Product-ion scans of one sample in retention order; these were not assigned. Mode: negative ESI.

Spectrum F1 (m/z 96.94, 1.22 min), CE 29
strong (>30%): 96.76
weak (<5%): 52.77

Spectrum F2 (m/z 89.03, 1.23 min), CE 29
strong (>30%): 88.74
weak (<5%): 70.92 76.04

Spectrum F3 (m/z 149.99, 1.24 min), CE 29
strong (>30%): 132.86 149.94
weak (<5%): 98.79 106.74 121.89 130.75 131.98 133.81

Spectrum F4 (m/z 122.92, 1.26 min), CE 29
strong (>30%): 122.83
medium (5-30%): 61.62 77.74 79.79 103.88
weak (<5%): 93.90 101.90 104.93

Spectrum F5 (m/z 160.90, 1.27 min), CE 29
strong (>30%): 116.67
medium (5-30%): 100.79 130.93 132.93 160.87
weak (<5%): 72.75 88.86 96.77 98.87 112.84 142.70

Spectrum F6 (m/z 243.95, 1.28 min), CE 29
strong (>30%): 95.76 117.95 163.94 225.80
medium (5-30%): 161.97 164.92 197.81 226.87
weak (<5%): 80.79 118.93 181.97 198.74 199.93 225.12

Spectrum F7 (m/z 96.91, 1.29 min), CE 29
strong (>30%): 96.57
weak (<5%): 52.68

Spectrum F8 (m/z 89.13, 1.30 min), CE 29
strong (>30%): 88.81
weak (<5%): 70.88

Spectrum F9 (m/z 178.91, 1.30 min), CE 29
strong (>30%): 134.69 160.85
medium (5-30%): 88.76 118.86 142.90
weak (<5%): 86.69 100.87 116.85 124.84 130.85 148.29 148.90 162.99 179.18

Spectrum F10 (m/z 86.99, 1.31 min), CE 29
strong (>30%): 86.84
medium (5-30%): 85.96

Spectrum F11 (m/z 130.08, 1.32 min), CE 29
strong (>30%): 129.89
weak (<5%): 56.72 84.84 110.86

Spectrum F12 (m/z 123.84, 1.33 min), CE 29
strong (>30%): 61.78 79.63
medium (5-30%): 123.81
weak (<5%): 78.29 91.63 103.92 104.84

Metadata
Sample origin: Nicotiana tabacum
Run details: material: leaf; strain: White Burley; method: LC-MS negative ion mode, Thermo LTQ
Project: M-CMV infected Nicotiana tabacum
